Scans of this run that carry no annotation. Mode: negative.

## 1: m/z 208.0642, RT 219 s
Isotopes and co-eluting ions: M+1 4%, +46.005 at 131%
208.0649 100
166.0765 1
106.9800 5
100.0756 1
80.9642 5
79.9563 32

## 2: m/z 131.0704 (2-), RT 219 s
131.0706 100
113.0598 2
85.0649 83
69.0335 5

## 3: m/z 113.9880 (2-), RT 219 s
113.9880 13
69.9981 92
68.9947 100

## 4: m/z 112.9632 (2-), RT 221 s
68.9947 100

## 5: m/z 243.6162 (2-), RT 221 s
428.2216 3
346.1418 1
243.6169 100
98.9548 1
96.9592 18
79.9563 1
59.0127 2

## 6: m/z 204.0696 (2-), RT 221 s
204.0699 100
183.5512 2
156.0661 82
148.0432 70
126.0548 2
112.0759 18
98.0603 12
83.3938 2
79.6833 2
77.9402 2

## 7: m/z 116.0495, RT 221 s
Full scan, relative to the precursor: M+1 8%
116.0497 100

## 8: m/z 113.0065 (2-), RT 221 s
68.9947 100

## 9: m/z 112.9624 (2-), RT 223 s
68.9947 100

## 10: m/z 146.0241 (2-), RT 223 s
159.6695 1
146.0242 100
121.7865 1
118.0290 1
107.8775 1
101.3954 1
100.5594 1
87.0927 1
83.2632 1
83.2128 1
83.1791 1
83.1558 1
83.1130 1
79.6606 1
79.5066 1
77.9429 1
76.1818 1
76.0183 1
73.0417 1
72.9729 1
64.4176 1
64.4141 1

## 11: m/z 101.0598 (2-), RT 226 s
107.8709 1
106.3805 1
102.6285 1
101.0599 100
91.9473 1
91.9234 1
91.8034 1
83.7380 1
83.6453 1
83.6392 1
83.5998 1
79.9684 1
76.5286 1
76.5033 1
71.3736 1
70.6887 1
70.3093 1
60.9919 4
58.1028 1
56.9948 8
55.5911 1
54.1213 1

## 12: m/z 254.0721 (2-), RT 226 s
411.1870 2
254.0731 100
124.0395 1
96.9591 27
80.9641 3
79.9563 10

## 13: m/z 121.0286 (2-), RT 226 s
121.0287 100
108.0208 3
95.0125 1
93.0337 2
92.0252 2
91.0176 1

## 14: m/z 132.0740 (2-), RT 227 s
154.9128 3
132.0740 100
96.2181 2
87.8643 2
86.0682 67
85.0646 15
83.8794 2
80.3729 2
77.9354 2
76.9078 2
76.7444 2
75.7975 1
73.5591 1
70.6893 2
70.0368 2
58.4217 1

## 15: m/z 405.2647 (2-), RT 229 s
405.2657 100
375.1938 1
123.0804 1
69.0334 1

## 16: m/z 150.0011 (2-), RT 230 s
150.0013 100
122.0055 1
108.0445 10

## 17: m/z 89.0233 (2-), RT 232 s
107.8642 1
101.9279 1
101.7126 1
101.0479 1
100.8547 1
89.0235 100
87.0077 1
84.0952 1
76.9381 1
76.9071 1
73.7389 1
71.0124 2
70.6962 1
70.6901 1
67.7755 1
54.1208 1

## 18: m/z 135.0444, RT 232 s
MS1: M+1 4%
135.0438 100
132.8819 27
107.8832 22
91.0541 31
77.9430 22
62.9180 17
58.9353 20

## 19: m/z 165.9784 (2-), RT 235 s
165.9787 100
148.0479 6
134.0063 22
120.0525 2
110.0713 1
102.0340 2
79.9564 4
72.9920 1
63.9434 1
57.9746 12

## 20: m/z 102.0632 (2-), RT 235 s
107.8785 3
102.0632 100
96.0889 3
91.3953 3
87.2523 3
87.2097 3
83.4247 3
79.6229 3
79.5933 3
77.9427 3
74.1126 2
69.9997 2
62.2079 2
58.0140 2

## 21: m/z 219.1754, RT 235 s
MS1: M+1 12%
219.1756 100
203.1441 1
183.0630 1
154.9384 1
132.8368 1
107.8769 1
83.9489 1
83.9135 1
83.9034 1
76.9134 1
72.9836 1

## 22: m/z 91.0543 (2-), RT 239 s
93.0004 65
75.9613 4
74.9898 100
59.9662 12

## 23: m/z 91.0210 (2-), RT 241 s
93.0004 70
91.0211 17
75.9612 4
74.9898 100
59.9662 11

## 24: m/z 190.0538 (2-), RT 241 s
190.0541 77
148.0432 100
142.0502 81
112.0393 7
98.0602 14
84.0445 13

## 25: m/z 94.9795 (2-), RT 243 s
94.9797 40
76.9690 100

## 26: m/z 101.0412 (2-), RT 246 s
101.0599 100

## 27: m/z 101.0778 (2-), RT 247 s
107.8741 97
88.2935 78
88.2878 79
84.3287 84
77.1519 100
77.0459 91
54.1231 78

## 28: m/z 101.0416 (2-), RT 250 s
101.0599 100

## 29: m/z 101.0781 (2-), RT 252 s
107.8788 86
96.2273 83
83.9799 75
80.3397 100
77.9416 77
76.8837 100

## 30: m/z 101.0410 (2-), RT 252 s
101.0599 100

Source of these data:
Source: Homo sapiens
Mass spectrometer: Thermo Q Exactive HF hybrid Orbitrap
Preparation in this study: Stool polar metabolite extraction at 10 mg/mL; HILIC (SeQuant ZIC-pHILIC) LC-MS/MS on Thermo Q Exactive HF with data-dependent acquisition.
Sample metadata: clinical group: peanut allergic; time: infancy; material: feces; allergic infant: Allergic infant; chromatography: HILIC; SeQuant ZIC-pHILIC (150 x 2.1 mm,5um)
Data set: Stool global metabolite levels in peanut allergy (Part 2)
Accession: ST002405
